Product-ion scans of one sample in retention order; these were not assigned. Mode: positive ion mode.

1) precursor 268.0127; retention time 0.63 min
mz, rel_int %
264.011, 8
263.007, 100
250.966, 10
246.000, 7
244.997, 76
237.028, 19
226.986, 9
219.018, 66
205.002, 24
201.007, 39
196.992, 13
191.023, 12
186.991, 45
182.999, 15
175.028, 18
173.012, 70
168.983, 8
158.996, 11
157.017, 7
155.002, 36
130.982, 46
116.966, 17

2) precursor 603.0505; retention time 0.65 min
mz, rel_int %
433.029, 5
416.022, 7
415.018, 35
371.029, 7
281.017, 4
264.010, 9
263.007, 100
246.000, 6
244.997, 72
237.028, 13
226.986, 8
220.021, 5
219.018, 72
205.002, 8
202.010, 4
201.007, 50
186.991, 15
182.996, 7
175.028, 15
173.012, 15
157.017, 8
155.002, 9

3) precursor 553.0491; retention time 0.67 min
mz, rel_int %
383.030, 11
366.021, 15
365.018, 75
339.039, 12
325.023, 13
321.028, 17
307.011, 10
299.048, 16
295.049, 21
281.033, 31
263.011, 54
253.042, 9
244.996, 34
237.047, 13
233.033, 18
219.017, 41
215.023, 100
213.007, 18
201.007, 27
197.012, 25
194.999, 13
173.014, 13

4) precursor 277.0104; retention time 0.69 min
mz, rel_int %
277.012, 16
259.004, 8
253.997, 12
248.992, 36
244.992, 15
233.024, 33
231.985, 8
230.981, 88
212.971, 17
210.007, 15
205.002, 63
187.998, 7
186.991, 100
182.013, 11
177.007, 29
168.980, 10
158.997, 98
153.018, 18
140.986, 32
139.039, 15
139.003, 12
122.975, 8

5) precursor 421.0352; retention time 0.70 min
mz, rel_int %
371.006, 5
369.010, 6
356.990, 6
312.993, 8
302.984, 6
285.004, 5
259.022, 5
251.014, 24
234.037, 8
234.008, 10
233.003, 100
218.988, 10
211.021, 8
207.024, 49
189.013, 28
179.030, 18
166.050, 11
157.016, 6
153.018, 14
139.041, 8
139.003, 24
138.056, 6

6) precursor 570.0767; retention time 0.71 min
mz, rel_int %
408.030, 10
400.060, 26
391.024, 6
390.020, 21
383.051, 6
382.045, 47
364.038, 11
340.037, 8
322.023, 54
306.031, 6
298.023, 67
281.018, 6
280.013, 100
274.025, 9
263.011, 24
256.014, 54
244.999, 18
240.021, 9
238.005, 16
237.032, 30
219.018, 55
201.009, 18

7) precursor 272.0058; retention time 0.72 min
mz, rel_int %
263.007, 42
254.000, 20
250.938, 30
248.991, 49
244.997, 41
233.007, 25
232.932, 30
230.981, 64
219.019, 28
210.011, 22
207.028, 21
205.005, 65
201.010, 25
186.991, 100
177.009, 26
175.029, 14
173.012, 43
168.983, 17
158.996, 68
155.003, 18
140.988, 27
84.961, 22

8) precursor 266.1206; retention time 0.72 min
mz, rel_int %
263.007, 31
244.996, 21
237.028, 5
226.986, 3
219.018, 18
205.105, 16
205.002, 7
204.102, 100
201.007, 11
191.023, 2
186.991, 12
182.997, 4
175.028, 4
173.012, 18
158.996, 2
155.001, 8
148.047, 7
147.044, 65
121.065, 3
120.081, 3

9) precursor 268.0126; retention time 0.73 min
mz, rel_int %
264.010, 9
263.007, 100
244.997, 68
237.028, 17
219.018, 62
205.105, 26
205.005, 19
204.102, 28
201.007, 33
196.995, 11
191.023, 10
186.991, 38
182.999, 13
175.028, 15
173.012, 62
168.981, 9
158.996, 10
155.001, 33
148.047, 15
147.044, 18
130.982, 35
116.966, 17

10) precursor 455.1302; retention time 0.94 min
mz, rel_int %
382.121, 8
332.078, 13
318.103, 19
317.082, 16
292.094, 17
291.091, 64
290.107, 26
264.098, 20
263.091, 86
262.111, 9
259.062, 7
258.076, 44
244.064, 8
208.061, 39
203.073, 19
171.068, 25
167.056, 7
166.050, 67
152.073, 34
139.040, 8
138.055, 100
110.061, 26

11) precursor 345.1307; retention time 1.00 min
mz, rel_int %
302.129, 100
284.119, 45
279.079, 14
261.063, 13
259.118, 73
242.052, 50
226.018, 20
210.024, 15
198.023, 12
196.046, 55
194.069, 15
185.080, 20
170.029, 61
166.052, 43
142.033, 11
138.057, 42
132.046, 72
132.037, 14
130.066, 40
111.057, 11
102.092, 80
102.086, 19

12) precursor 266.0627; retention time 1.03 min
mz, rel_int %
266.062, 41
244.889, 3
237.910, 2
234.039, 2
220.909, 8
219.019, 2
205.105, 18
204.102, 100
178.058, 19
177.055, 70
167.055, 4
166.089, 2
166.050, 22
148.048, 2
147.044, 48
145.028, 23
136.063, 3
98.976, 2
97.076, 2
89.108, 4
84.961, 7

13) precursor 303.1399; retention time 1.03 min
mz, rel_int %
303.140, 100
287.999, 3
287.070, 1
277.027, 14
261.059, 3
260.002, 2
244.008, 3
239.771, 1
226.897, 2
220.009, 2
188.017, 5
144.083, 8
132.082, 3
131.075, 6
130.067, 10
106.074, 1
90.977, 2
86.097, 2
84.960, 2
83.097, 1

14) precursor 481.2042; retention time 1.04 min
mz, rel_int %
481.204, 33
320.154, 21
319.151, 100
312.056, 2
303.130, 3
302.124, 34
301.143, 3
284.117, 2
278.137, 11
277.129, 55
261.266, 2
259.122, 5
203.827, 3
166.051, 2
140.068, 21

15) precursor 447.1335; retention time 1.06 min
mz, rel_int %
431.118, 6
430.115, 13
424.996, 3
406.991, 10
402.119, 11
319.823, 3
316.064, 6
280.072, 4
279.065, 45
262.062, 16
261.054, 100
252.074, 3
249.064, 14
243.045, 7
235.078, 4
217.065, 21
205.099, 4
192.035, 4
188.070, 23
171.013, 5
140.068, 22
130.051, 13

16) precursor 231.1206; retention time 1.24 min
mz, rel_int %
231.120, 100
222.947, 7
222.926, 2
214.921, 2
208.958, 5
204.933, 12
194.951, 6
190.993, 2
188.996, 2
186.924, 2
176.938, 12
174.129, 2
173.002, 1
166.982, 9
164.983, 14
158.928, 10
132.866, 1
102.971, 2
86.097, 3
84.960, 16
75.953, 1

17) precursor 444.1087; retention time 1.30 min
mz, rel_int %
417.076, 16
399.067, 9
291.041, 13
269.064, 29
251.069, 28
237.030, 15
219.019, 23
208.060, 100
196.042, 65
166.053, 11
140.070, 8
106.084, 6
98.976, 7
78.892, 6

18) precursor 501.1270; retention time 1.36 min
mz, rel_int %
269.061, 6
261.057, 14
233.062, 4
215.157, 3
207.045, 5
190.038, 6
189.033, 87
179.051, 6
177.035, 7
171.024, 5
166.052, 13
162.024, 7
143.027, 30
141.073, 7
140.068, 100
138.057, 18
130.051, 3
110.061, 3
104.017, 18
86.007, 5
76.022, 4

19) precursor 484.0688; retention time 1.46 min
mz, rel_int %
481.720, 5
474.962, 5
401.921, 5
346.043, 5
330.066, 22
313.058, 7
312.049, 100
294.042, 7
286.074, 10
268.062, 13
265.978, 5
255.033, 20
241.072, 5
240.066, 5
222.058, 9
219.032, 24
211.042, 24
201.021, 26
158.014, 5
157.030, 7
140.069, 5
102.092, 7

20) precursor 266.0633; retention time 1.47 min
mz, rel_int %
266.063, 100
252.851, 3
244.888, 5
225.012, 3
222.075, 3
220.909, 16
205.106, 6
204.102, 58
190.050, 15
180.082, 4
179.031, 94
147.044, 30
136.063, 5
135.043, 20
120.082, 18
95.086, 5
85.029, 16
84.961, 13
84.081, 3

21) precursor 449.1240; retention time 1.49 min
mz, rel_int %
447.358, 3
374.097, 3
373.091, 13
320.082, 3
319.086, 10
302.056, 10
301.060, 2
199.026, 11
197.029, 6
181.014, 15
180.022, 2
179.018, 6
174.013, 16
173.009, 100
172.014, 28
171.011, 51
145.013, 3
139.040, 3
131.054, 3
130.050, 13
129.067, 7
84.045, 9

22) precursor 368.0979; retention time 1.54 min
mz, rel_int %
208.063, 3
207.064, 3
190.051, 2
169.013, 20
165.056, 5
162.055, 9
148.047, 12
147.044, 100
123.008, 2
119.051, 6

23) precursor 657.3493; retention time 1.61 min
mz, rel_int %
657.349, 79
537.296, 6
522.287, 4
343.838, 3
302.265, 3
275.178, 9
271.720, 3
220.080, 3
204.102, 23
203.120, 6
155.119, 4
148.049, 12
147.044, 100
129.140, 16
112.113, 13
107.050, 3
98.960, 3
98.097, 5

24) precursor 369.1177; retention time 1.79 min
mz, rel_int %
311.206, 3
232.932, 4
219.020, 4
209.081, 11
207.066, 10
206.081, 4
178.060, 12
177.054, 100
147.046, 5
145.028, 35
136.077, 5
127.040, 3
124.088, 15
117.034, 2
100.961, 2
85.029, 4
78.905, 2

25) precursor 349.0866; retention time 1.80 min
mz, rel_int %
349.090, 54
282.907, 4
275.178, 7
204.104, 7
188.042, 9
187.036, 100
185.042, 52
166.064, 2
156.077, 18
155.119, 4
147.044, 2
129.140, 12
129.131, 2
122.072, 5
112.113, 9
110.072, 29
100.076, 2
98.097, 2
95.061, 5
90.977, 16
84.081, 4

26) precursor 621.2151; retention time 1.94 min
mz, rel_int %
621.216, 100
460.172, 3
459.170, 15
458.159, 3
380.101, 13
344.883, 2
319.845, 2
266.986, 12
264.079, 4
261.031, 3
256.999, 3
237.031, 3
224.975, 3
223.846, 2
214.064, 2
185.044, 5
178.052, 3
166.051, 3
147.082, 5
89.004, 2
85.029, 3

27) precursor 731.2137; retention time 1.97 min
mz, rel_int %
212.055, 7
197.064, 2
196.060, 25
195.048, 2
194.045, 19
179.053, 10
178.050, 100
166.050, 18
150.055, 11

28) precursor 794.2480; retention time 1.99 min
mz, rel_int %
243.069, 7
242.066, 54
225.059, 13
224.055, 100
212.055, 12
197.064, 6
196.060, 61
195.049, 2
194.045, 19
181.037, 11
166.050, 18
153.054, 5
137.047, 4
85.028, 3

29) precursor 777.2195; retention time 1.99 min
mz, rel_int %
243.069, 2
242.066, 20
225.059, 12
224.055, 95
213.059, 4
212.055, 37
197.064, 6
196.060, 60
195.048, 11
194.045, 100
181.037, 12
167.053, 8
166.050, 89
153.054, 6
138.055, 4
137.047, 5
123.044, 5
122.060, 2
110.060, 5
95.049, 3

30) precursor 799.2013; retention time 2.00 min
mz, rel_int %
495.084, 2
428.107, 3
427.104, 21
426.100, 100
409.098, 3
397.093, 3
396.090, 15
266.982, 2
246.037, 4
232.051, 4
231.047, 50
218.042, 3
209.985, 2
203.052, 18
191.055, 14
190.047, 2
186.046, 7
185.042, 84
169.047, 3

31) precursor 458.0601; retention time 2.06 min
mz, rel_int %
313.041, 14
312.038, 80
310.023, 16
295.031, 14
294.028, 93
292.013, 15
288.039, 20
282.029, 14
273.047, 12
272.044, 85
270.028, 54
265.027, 9
255.041, 12
254.033, 100
252.019, 14
237.028, 12
226.042, 11
219.017, 14
162.991, 14
144.982, 9
98.976, 14
84.960, 15

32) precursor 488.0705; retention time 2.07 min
mz, rel_int %
382.050, 6
358.051, 17
342.050, 61
340.035, 31
324.039, 51
322.028, 14
318.049, 21
316.037, 9
312.042, 13
303.061, 6
302.054, 46
301.047, 13
300.038, 100
285.052, 12
284.043, 69
282.029, 21
254.036, 9
241.028, 6
237.030, 9
219.019, 7
98.976, 15
84.960, 9

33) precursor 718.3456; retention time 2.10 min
mz, rel_int %
495.292, 2
494.284, 35
493.281, 100
464.261, 7
265.086, 18
251.074, 6
229.206, 2
166.051, 3
155.120, 9
129.140, 2
98.097, 3

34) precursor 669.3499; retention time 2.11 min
mz, rel_int %
669.349, 59
627.318, 5
626.319, 5
615.318, 4
614.318, 14
581.258, 4
508.313, 4
301.158, 6
275.178, 6
266.985, 10
218.120, 4
209.987, 5
204.105, 24
178.125, 5
166.051, 4
148.049, 5
147.044, 100
136.041, 4
119.050, 5
98.097, 4
86.097, 4
84.082, 12

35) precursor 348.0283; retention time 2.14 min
mz, rel_int %
325.011, 11
307.000, 22
285.985, 9
283.984, 8
265.974, 33
255.990, 44
243.973, 6
239.996, 41
237.980, 24
230.995, 8
225.980, 9
221.985, 22
212.985, 13
212.001, 19
210.988, 11
209.985, 100
200.000, 7
181.990, 47
169.990, 6
151.979, 18
128.963, 6
95.049, 7

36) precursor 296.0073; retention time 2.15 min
mz, rel_int %
296.007, 24
277.997, 11
274.030, 12
268.012, 3
258.027, 4
256.019, 51
254.024, 4
246.035, 6
241.001, 3
240.018, 6
232.928, 3
231.029, 2
218.040, 2
217.033, 3
215.021, 3
201.037, 5
200.030, 22
198.034, 3
120.981, 8
102.970, 20
95.049, 3
84.960, 100

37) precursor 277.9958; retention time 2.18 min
mz, rel_int %
248.053, 17
240.021, 3
220.059, 10
219.061, 3
193.050, 4
192.063, 7
149.023, 6
120.981, 10
102.970, 22
86.096, 5
84.960, 100

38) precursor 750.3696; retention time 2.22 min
mz, rel_int %
645.404, 3
527.609, 2
495.294, 3
494.284, 36
493.281, 100
493.213, 4
476.262, 3
464.262, 7
463.119, 2
291.234, 2
266.094, 2
265.090, 12
251.074, 2
229.205, 3
214.194, 3
155.120, 10
128.080, 2
120.058, 2

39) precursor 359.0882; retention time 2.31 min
mz, rel_int %
341.076, 19
314.084, 22
313.081, 100
285.091, 3
258.099, 4
257.096, 15
224.943, 3
197.117, 4
197.081, 13
181.136, 6
179.107, 3
162.101, 3
161.096, 29
133.066, 2
127.040, 4
86.097, 6
85.029, 3

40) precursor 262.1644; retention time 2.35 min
mz, rel_int %
209.988, 3
178.052, 3
174.971, 2
166.050, 4
120.981, 11
102.970, 25
97.029, 2
85.028, 5
84.960, 100

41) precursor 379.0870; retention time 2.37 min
mz, rel_int %
379.088, 19
216.027, 11
186.050, 10
170.051, 9
169.047, 100
158.055, 11
157.047, 48
156.039, 8
151.039, 8
141.052, 59
139.037, 14
128.044, 22
127.037, 36
125.021, 38
114.029, 15
113.021, 52
111.042, 10
107.010, 8
97.026, 57
96.018, 48
95.010, 54
83.010, 20

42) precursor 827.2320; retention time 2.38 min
mz, rel_int %
440.116, 26
410.103, 29
409.098, 100
380.092, 8
379.087, 37
266.982, 10
246.037, 28
231.047, 32
230.042, 14
186.050, 13
185.042, 32
169.047, 25
158.055, 9
157.047, 15
141.052, 14
128.044, 12
127.037, 12
125.021, 11
113.021, 16
97.026, 14
96.018, 15
95.010, 12

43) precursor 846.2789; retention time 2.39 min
mz, rel_int %
410.106, 15
381.102, 4
380.091, 22
379.087, 100
379.043, 4
231.047, 33
230.042, 6
216.030, 3
200.035, 4
186.049, 8
185.042, 30
169.048, 12
158.056, 4
157.047, 10
141.053, 8
128.045, 7
127.038, 5
125.021, 6
113.021, 11
97.026, 7
96.018, 7
95.011, 6

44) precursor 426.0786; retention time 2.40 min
mz, rel_int %
397.067, 8
396.071, 16
395.061, 100
277.074, 3
232.930, 4
232.004, 10
216.008, 5
202.027, 9
185.024, 8
177.057, 9
174.030, 8
173.023, 10
172.015, 3
157.028, 4
144.020, 9
143.012, 12
140.996, 4
128.996, 5
114.092, 4
113.001, 3
86.097, 3
85.029, 9

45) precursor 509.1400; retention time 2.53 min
mz, rel_int %
368.993, 4
269.088, 12
268.081, 72
250.071, 18
225.063, 13
224.055, 95
209.083, 5
196.061, 26
181.039, 13
179.059, 4
177.057, 4
175.077, 4
147.045, 4
137.061, 16
137.050, 4
127.040, 11
124.039, 100
109.030, 17
106.029, 38
97.029, 5
85.029, 10
81.034, 13

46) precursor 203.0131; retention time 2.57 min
mz, rel_int %
198.007, 7
162.009, 2
159.037, 7
150.031, 100
141.026, 53
139.982, 8
132.022, 4
127.028, 16
118.023, 5
84.960, 4

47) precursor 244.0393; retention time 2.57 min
mz, rel_int %
221.027, 4
216.018, 17
199.011, 7
198.007, 100
197.014, 3
179.997, 24
167.108, 2
161.988, 4
123.081, 2
84.960, 2

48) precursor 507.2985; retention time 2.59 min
mz, rel_int %
507.301, 90
464.260, 8
452.263, 28
450.244, 18
282.122, 14
281.117, 80
275.178, 11
249.095, 32
224.059, 9
221.096, 36
205.107, 9
204.102, 43
175.075, 54
161.062, 18
147.044, 81
137.061, 8
118.973, 20
108.054, 8
107.049, 100
98.097, 22
86.097, 25
84.082, 27

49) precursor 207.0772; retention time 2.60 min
mz, rel_int %
167.053, 11
166.050, 100
149.060, 4
143.997, 18
125.986, 7
120.981, 4
110.060, 2
102.970, 10
84.960, 49

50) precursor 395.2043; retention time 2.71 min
mz, rel_int %
395.204, 100
309.067, 3
287.132, 3
242.167, 3
235.099, 4
223.111, 4
191.119, 3
185.042, 21
168.815, 3
150.135, 3
136.077, 3
120.082, 15
120.075, 3
83.086, 3

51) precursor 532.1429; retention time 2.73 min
mz, rel_int %
532.143, 100
427.522, 5
370.095, 6
359.685, 5
324.089, 9
302.105, 9

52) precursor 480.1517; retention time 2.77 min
mz, rel_int %
318.102, 9
301.090, 11
300.086, 45
273.095, 18
272.091, 100
272.065, 6
257.071, 3
209.083, 3
107.050, 7
85.029, 3

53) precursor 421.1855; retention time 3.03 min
mz, rel_int %
421.183, 30
382.947, 5
260.138, 19
259.130, 100
224.059, 15
179.788, 4
85.029, 4
83.086, 4
75.939, 4

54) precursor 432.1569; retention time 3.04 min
mz, rel_int %
432.157, 100
259.108, 5
135.151, 4
99.098, 3
89.061, 12

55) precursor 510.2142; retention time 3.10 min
mz, rel_int %
398.879, 5
381.066, 5
377.011, 5
355.124, 7
325.112, 7
314.141, 6
312.127, 17
202.059, 5
201.055, 39
196.851, 4
192.068, 7
178.058, 7
177.055, 100
175.041, 6
147.046, 9
145.030, 21
145.019, 4
137.062, 5
121.065, 31
119.051, 5
107.050, 5
80.949, 5

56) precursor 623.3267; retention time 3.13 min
mz, rel_int %
623.326, 100
551.315, 30
524.021, 8
462.278, 9
461.271, 55
432.187, 9
397.654, 8
389.258, 29
372.396, 7
307.034, 8
295.100, 10
78.934, 6

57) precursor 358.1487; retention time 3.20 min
mz, rel_int %
358.148, 23
349.673, 3
313.129, 6
312.149, 21
312.122, 5
311.146, 100
276.961, 3
256.088, 6
255.084, 47
226.083, 4
224.941, 9
211.061, 14
206.932, 12
155.033, 5
102.989, 3
93.071, 3

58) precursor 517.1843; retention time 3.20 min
mz, rel_int %
517.182, 100
488.823, 7
472.372, 6
464.866, 6
366.042, 31
294.696, 7
177.057, 6
103.958, 5

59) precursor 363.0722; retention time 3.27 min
mz, rel_int %
318.221, 5
286.196, 4
234.188, 3
222.835, 3
204.939, 3
203.171, 3
178.060, 6
177.055, 100
170.019, 6
169.013, 80
149.025, 15
145.030, 31
141.018, 25
123.008, 30
93.029, 3
90.977, 4

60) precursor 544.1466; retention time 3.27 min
mz, rel_int %
178.060, 7
177.055, 100
169.013, 37
165.056, 5
148.050, 4
147.046, 19
147.036, 4
145.030, 21
141.019, 6
140.070, 8
133.087, 7
123.008, 5
93.977, 3
89.060, 3

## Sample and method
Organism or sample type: Zea mays with Bacillus subtilis
MS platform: Q-Exactive
Study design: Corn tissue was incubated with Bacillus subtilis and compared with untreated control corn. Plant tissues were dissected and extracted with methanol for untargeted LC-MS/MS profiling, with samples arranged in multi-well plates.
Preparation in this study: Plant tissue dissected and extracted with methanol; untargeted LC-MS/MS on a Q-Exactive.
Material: corn plant tissue
Extract: methanol
Treatment: Bacillus subtilis inoculation
Title: Corn-Bacillus Interaction V
Tags: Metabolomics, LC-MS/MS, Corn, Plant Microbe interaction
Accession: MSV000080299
